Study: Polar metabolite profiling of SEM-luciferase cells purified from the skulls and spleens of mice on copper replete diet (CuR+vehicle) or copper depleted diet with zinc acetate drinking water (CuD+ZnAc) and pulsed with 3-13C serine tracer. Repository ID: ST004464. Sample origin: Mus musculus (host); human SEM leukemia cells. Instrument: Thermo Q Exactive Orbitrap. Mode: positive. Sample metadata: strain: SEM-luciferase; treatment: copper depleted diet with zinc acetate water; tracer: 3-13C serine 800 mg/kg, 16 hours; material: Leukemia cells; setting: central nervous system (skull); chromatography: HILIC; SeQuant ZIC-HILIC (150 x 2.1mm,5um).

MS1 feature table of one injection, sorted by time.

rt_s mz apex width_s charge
504 383.020 1.3e6 11 -
504 158.153 1.0e6 18 -
504 373.018 1.0e6 7 -
504 198.052 7.6e5 10 -
504 228.087 7.4e5 19 -
504 206.064 6.7e5 7 -
504 237.001 6.4e5 8 -
504 106.086 5.8e5 34 -
504 189.086 5.6e5 15 -
504 106.111 5.3e5 14 -
504 314.971 5.1e5 8 -
504 386.073 4.9e5 13 -
504 233.072 4.9e5 24 -
504 324.079 4.5e5 16 -
504 250.049 4.4e5 8 -
504 272.164 4.2e5 7 -
504 552.067 3.6e5 10 -
504 111.007 3.2e5 21 -
504 230.040 2.7e5 18 -
504 322.063 2.1e5 10 -
504 190.049 2.0e5 7 -
504 278.115 1.8e5 7 -
506 104.103 1.1e6 29 -
506 551.038 1.0e6 13 -
506 199.020 9.9e5 13 -
506 224.056 7.3e5 9 -
506 365.087 6.2e5 16 -
506 113.023 5.6e5 19 -
506 276.062 4.3e5 16 -
506 198.075 4.2e5 19 -
506 377.068 4.1e5 14 -
506 104.078 3.8e5 30 -
506 354.113 3.3e5 17 -
506 166.070 2.9e5 14 -
506 325.012 2.5e5 19 -
506 375.034 2.3e5 8 -
506 304.102 2.2e5 7 -
506 347.042 2.0e5 8 -
506 110.007 1.9e5 8 -
506 117.073 1.8e5 10 -
506 71.939 1.7e5 21 -
506 508.040 1.6e5 6 -
507 74.023 4.2e5 13 -
507 382.023 3.4e5 10 -
507 122.081 3.1e5 9 -
507 253.086 2.9e5 15 -
507 97.028 1.5e5 8 -
508 178.042 7.8e5 24 -
508 342.087 6.7e5 14 -
508 190.070 5.4e5 10 -
508 284.070 5.3e5 15 -
508 361.155 4.5e5 9 -
508 157.060 3.4e5 7 -
508 211.069 2.9e5 25 -
508 118.049 2.9e5 7 -
508 75.055 2.8e5 16 -
508 433.069 2.4e5 7 -
508 384.023 2.3e5 5 -
509 104.103 9.5e5 8 -
509 281.052 9.1e5 18 -
509 360.044 9.1e5 17 -
509 348.073 8.2e5 8 -
509 263.080 6.4e5 9 -
509 339.329 5.6e5 17 -
509 104.135 4.5e5 38 -
509 365.031 4.0e5 27 -
509 146.165 3.9e5 15 -
509 210.059 3.9e5 26 -
509 288.109 3.7e5 10 -
509 299.061 3.5e5 25 -
509 256.087 2.9e5 6 -
509 176.054 2.8e5 15 -
509 159.028 2.7e5 17 -
509 461.057 2.3e5 6 -
509 296.086 2.1e5 9 -
509 216.083 2.0e5 11 -
510 500.025 1.1e6 27 -
510 393.083 1.1e6 13 -
510 324.009 9.4e5 29 -
510 308.086 8.1e5 9 -
510 471.006 4.4e5 10 -
510 294.072 3.9e5 10 -
510 196.060 2.6e5 14 -
511 250.086 7.5e5 10 -
511 227.099 3.7e5 13 -
511 680.447 3.6e5 16 -
511 86.060 3.5e5 23 -
511 247.086 3.3e5 6 -
511 244.159 3.0e5 22 -
511 297.096 2.0e5 13 -
512 155.042 5.5e5 7 -
512 204.132 3.7e5 9 -
512 87.044 3.2e5 15 -
512 172.152 2.6e5 8 -
514 168.043 6.7e5 13 -
514 412.019 4.6e5 9 -
514 565.063 3.9e5 5 -
514 104.113 2.6e5 16 -
515 346.045 1.3e6 8 -
515 508.077 1.0e6 8 -
515 148.047 1.0e6 8 -
515 104.110 9.9e5 10 -
515 462.038 9.0e5 8 -
515 224.073 8.6e5 11 -
515 538.010 6.4e5 17 -
515 130.042 5.1e5 9 -
515 80.049 4.8e5 21 -
515 266.116 4.2e5 9 -
515 91.713 3.8e5 34 -
515 722.476 3.5e5 8 -
515 371.023 3.2e5 6 -
516 456.033 1.2e6 9 -
516 513.048 8.4e5 10 -
516 151.067 7.7e5 18 -
516 94.045 4.7e5 11 -
516 295.102 4.6e5 8 -
516 75.031 3.6e5 9 -
516 221.000 3.2e5 8 -
517 353.008 4.8e5 13 -
517 75.099 3.7e5 11 -
517 500.050 3.7e5 9 -
518 331.056 9.3e5 15 -
518 172.060 7.4e5 16 -
518 347.000 2.7e5 10 -
519 609.139 1.3e6 7 -
519 645.071 1.2e6 10 -
519 136.063 7.5e5 10 -
519 372.052 6.9e5 10 -
519 584.111 5.8e5 13 -
520 118.061 9.1e5 19 -
520 830.181 8.9e5 9 -
520 192.023 5.3e5 21 -
520 339.030 4.7e5 16 -
522 384.095 1.3e6 11 -
522 156.041 9.4e5 15 -
522 388.124 8.5e5 13 -
522 649.112 4.8e5 10 -
522 669.094 4.1e5 9 -
522 526.398 3.9e5 14 -
523 184.055 1.3e6 15 -
523 222.026 1.3e6 16 -
523 331.040 9.0e5 15 -
523 86.096 8.2e5 9 -
523 353.092 8.2e5 10 -
523 88.112 8.0e5 17 -
523 150.075 4.1e5 10 -
523 84.041 3.2e5 11 -
524 501.105 6.7e5 13 -
524 166.026 6.2e5 18 -
524 517.122 6.0e5 14 -
524 107.053 5.5e5 14 -
524 157.079 5.3e5 9 -
524 522.079 4.9e5 6 -
524 460.177 4.1e5 56 -
524 71.073 3.4e5 14 -
525 353.079 8.5e5 17 -
525 488.328 5.9e5 96 -
525 91.713 4.7e5 31 -
525 232.077 3.3e5 9 -
526 110.056 7.8e5 16 -
526 552.071 5.3e5 8 -
527 548.107 1.2e6 14 -
527 184.058 1.1e6 10 -
527 538.100 1.0e6 18 -
527 184.092 9.8e5 9 -
527 425.021 6.8e5 25 -
527 664.427 6.6e5 26 -
527 356.055 4.6e5 13 -
528 140.126 9.6e5 251 -
528 339.092 7.4e5 15 -
528 427.081 6.3e5 11 -
528 220.078 4.9e5 9 -
530 490.133 1.1e6 10 -
530 162.112 4.3e5 57 -
531 819.097 1.3e6 8 1
531 272.164 5.8e5 16 -
531 271.096 4.5e5 24 -
531 176.139 4.2e5 32 -
531 395.139 4.2e5 13 -
531 381.132 4.0e5 10 -
531 124.058 3.4e5 5 -
532 184.087 1.1e6 24 -
532 871.171 7.5e5 11 -
532 359.152 7.5e5 11 -
532 538.010 4.8e5 14 -
532 839.117 4.0e5 8 -
532 115.050 2.9e5 14 -
532 106.086 2.0e5 44 -
533 74.023 1.2e6 11 -
533 200.102 9.9e5 16 -
533 391.139 7.5e5 10 -
533 171.185 7.4e5 350 -
533 410.352 6.7e5 179 -
533 410.051 6.1e5 17 -
533 133.096 5.9e5 21 -
533 351.182 5.8e5 10 -
533 903.162 5.4e5 8 -
533 363.171 4.5e5 13 -
533 742.073 4.3e5 9 -
533 170.092 4.3e5 14 -
